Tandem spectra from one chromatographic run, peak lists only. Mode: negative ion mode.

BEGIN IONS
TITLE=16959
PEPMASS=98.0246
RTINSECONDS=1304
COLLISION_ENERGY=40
70.0296 6
95.2542 2
98.0246 100
END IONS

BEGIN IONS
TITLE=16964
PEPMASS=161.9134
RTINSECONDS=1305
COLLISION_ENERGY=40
115.9205 100
161.9136 17
END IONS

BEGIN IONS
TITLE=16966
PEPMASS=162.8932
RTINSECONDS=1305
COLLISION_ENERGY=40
61.9880 3
73.0111 1
78.9595 1
89.0426 3
91.0185 1
94.9202 1
115.9205 2
116.9207 36
119.0507 1
121.0516 4
135.0452 2
135.0816 1
145.8901 6
147.0294 2
148.0530 1
162.8934 100
END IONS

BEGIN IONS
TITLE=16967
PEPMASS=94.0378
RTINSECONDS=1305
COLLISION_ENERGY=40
64.0618 1
66.0349 11
75.9901 3
76.9699 51
94.0378 100
END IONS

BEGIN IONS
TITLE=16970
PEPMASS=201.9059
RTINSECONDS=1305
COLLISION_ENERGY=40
61.9882 3
95.0849 2
99.9256 7
100.9254 2
116.9284 100
END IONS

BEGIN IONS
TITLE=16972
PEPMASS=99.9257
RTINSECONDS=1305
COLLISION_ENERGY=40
51.9737 2
58.0295 25
99.9257 100
END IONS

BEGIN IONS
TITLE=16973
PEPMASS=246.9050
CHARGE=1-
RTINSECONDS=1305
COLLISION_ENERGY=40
100.0559 3
151.9432 4
246.9052 100
END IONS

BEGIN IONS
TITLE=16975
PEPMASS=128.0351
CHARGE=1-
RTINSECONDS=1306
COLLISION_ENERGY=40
82.0298 2
128.0352 100
END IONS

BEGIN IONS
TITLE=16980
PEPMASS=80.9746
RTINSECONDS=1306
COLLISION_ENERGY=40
62.9639 6
78.9589 99
80.9745 100
END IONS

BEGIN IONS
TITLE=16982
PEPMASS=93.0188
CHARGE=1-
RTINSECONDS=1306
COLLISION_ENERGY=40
65.0396 27
73.0114 50
74.9907 100
76.9875 62
END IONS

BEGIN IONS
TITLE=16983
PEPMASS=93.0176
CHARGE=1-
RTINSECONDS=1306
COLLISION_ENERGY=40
65.0394 28
73.0114 44
74.9907 100
76.9874 59
END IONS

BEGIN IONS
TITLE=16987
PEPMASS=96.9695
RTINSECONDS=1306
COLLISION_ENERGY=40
78.9589 100
96.9695 18
END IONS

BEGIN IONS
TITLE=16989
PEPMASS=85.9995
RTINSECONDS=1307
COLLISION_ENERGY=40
51.8941 3
58.0296 4
85.9995 100
END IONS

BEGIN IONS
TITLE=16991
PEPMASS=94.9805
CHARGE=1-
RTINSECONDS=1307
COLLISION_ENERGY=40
77.9695 100
78.9589 21
END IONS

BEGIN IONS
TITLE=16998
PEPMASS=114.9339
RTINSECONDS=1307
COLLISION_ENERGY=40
71.0499 5
72.9011 1
97.9311 22
114.9339 100
END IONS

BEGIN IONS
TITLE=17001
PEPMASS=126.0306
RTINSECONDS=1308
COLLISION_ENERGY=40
82.9984 13
90.8857 13
126.0308 100
END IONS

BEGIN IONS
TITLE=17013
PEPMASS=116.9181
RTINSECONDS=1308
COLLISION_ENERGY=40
99.9257 100
END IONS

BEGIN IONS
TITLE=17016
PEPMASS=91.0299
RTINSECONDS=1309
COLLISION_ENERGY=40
59.9670 6
74.9906 100
91.0299 2
END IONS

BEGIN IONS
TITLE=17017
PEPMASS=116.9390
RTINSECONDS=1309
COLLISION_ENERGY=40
99.9256 100
END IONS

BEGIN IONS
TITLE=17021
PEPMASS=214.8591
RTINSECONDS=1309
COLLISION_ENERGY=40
99.9261 3
114.9339 36
116.9284 42
129.0682 2
197.8564 100
214.8592 72
END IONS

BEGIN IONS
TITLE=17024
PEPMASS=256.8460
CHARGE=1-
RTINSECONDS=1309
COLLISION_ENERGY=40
99.9256 3
116.9284 100
156.8948 3
232.2055 2
END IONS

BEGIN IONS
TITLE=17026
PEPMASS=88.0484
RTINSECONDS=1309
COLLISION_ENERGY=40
52.0834 11
88.0483 100
END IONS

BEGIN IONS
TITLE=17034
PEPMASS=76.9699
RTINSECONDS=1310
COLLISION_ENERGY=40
59.9671 2
59.9850 5
61.9638 1
76.9699 100
END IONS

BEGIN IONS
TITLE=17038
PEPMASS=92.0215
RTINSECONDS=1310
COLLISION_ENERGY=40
59.9670 6
60.9667 6
65.0143 8
74.9907 28
75.9901 100
75.9942 16
92.0205 18
END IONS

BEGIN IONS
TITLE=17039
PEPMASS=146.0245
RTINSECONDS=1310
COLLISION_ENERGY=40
61.9881 10
63.9489 3
102.0559 5
128.0353 3
146.0246 100
END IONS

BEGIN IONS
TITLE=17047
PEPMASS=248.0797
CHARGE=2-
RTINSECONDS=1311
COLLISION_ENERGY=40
57.3614 3
65.1449 3
79.9571 6
82.2678 3
89.2555 3
141.1008 4
176.9939 8
184.0017 93
184.5037 11
210.5618 3
219.4774 3
248.0799 100
253.9249 4
269.1082 4
END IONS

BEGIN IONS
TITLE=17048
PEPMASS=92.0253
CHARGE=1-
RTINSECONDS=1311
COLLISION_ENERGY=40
59.9668 5
60.9665 5
65.0143 14
74.9906 23
75.9624 3
75.9901 100
75.9941 13
92.0258 10
END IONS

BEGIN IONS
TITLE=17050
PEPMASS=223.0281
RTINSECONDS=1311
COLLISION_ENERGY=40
74.9906 12
78.9586 4
93.0013 3
95.9256 2
149.0091 11
151.0762 2
180.8996 4
206.9962 4
223.0282 100
END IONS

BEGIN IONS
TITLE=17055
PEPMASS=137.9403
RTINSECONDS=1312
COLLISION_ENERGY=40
91.0187 3
92.0265 2
108.0216 100
111.9373 21
137.9404 12
END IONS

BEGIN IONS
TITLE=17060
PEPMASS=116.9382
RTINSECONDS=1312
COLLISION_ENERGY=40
99.9256 100
END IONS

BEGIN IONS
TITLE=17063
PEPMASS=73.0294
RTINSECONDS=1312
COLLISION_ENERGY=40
58.0055 1
73.0294 100
END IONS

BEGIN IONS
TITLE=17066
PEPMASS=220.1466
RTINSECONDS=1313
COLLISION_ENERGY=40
55.0362 1
55.0440 1
55.0466 1
93.0877 1
109.8878 1
110.0653 1
110.9866 1
116.9281 4
148.0527 6
202.8513 2
205.1232 30
220.1468 100
END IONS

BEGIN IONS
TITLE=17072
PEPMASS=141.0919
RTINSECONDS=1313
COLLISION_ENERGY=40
101.9301 9
141.0918 100
END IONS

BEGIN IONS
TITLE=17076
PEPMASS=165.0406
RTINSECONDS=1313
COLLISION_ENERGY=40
74.9907 9
79.9572 15
80.9651 2
91.0219 5
93.0011 3
121.0294 21
147.8924 3
149.0094 100
165.0410 22
END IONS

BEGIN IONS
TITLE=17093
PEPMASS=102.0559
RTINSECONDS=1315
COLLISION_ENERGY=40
61.9881 22
73.0293 31
84.0451 9
102.0558 100
END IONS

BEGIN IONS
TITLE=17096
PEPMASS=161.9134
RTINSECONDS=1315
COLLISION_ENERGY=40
61.9881 2
115.9205 100
161.9136 17
END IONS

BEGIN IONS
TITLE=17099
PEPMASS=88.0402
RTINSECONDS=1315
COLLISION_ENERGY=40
79.1132 8
80.0130 8
88.0402 100
END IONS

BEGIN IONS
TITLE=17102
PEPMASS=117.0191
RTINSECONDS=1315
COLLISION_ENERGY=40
99.9257 100
END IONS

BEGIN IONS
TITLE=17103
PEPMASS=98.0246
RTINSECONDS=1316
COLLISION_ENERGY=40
70.0296 4
87.0886 2
98.0246 100
END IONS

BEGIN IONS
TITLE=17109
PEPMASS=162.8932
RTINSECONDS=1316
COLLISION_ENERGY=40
61.9881 4
78.9591 1
89.0427 2
104.8582 1
116.9207 32
119.0135 1
119.0504 1
121.0522 1
135.0455 2
135.0815 1
135.9448 1
145.8902 7
147.0302 2
162.8934 100
END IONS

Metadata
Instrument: Thermo Q Exactive HF-X Orbitrap
Sample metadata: method: data-dependent MS/MS, negative mode; run type: pooled QC; material: Brain; chromatography: HILIC; SeQuant ZIC- pHILIC (150 x 2.1mm,5um)
Study: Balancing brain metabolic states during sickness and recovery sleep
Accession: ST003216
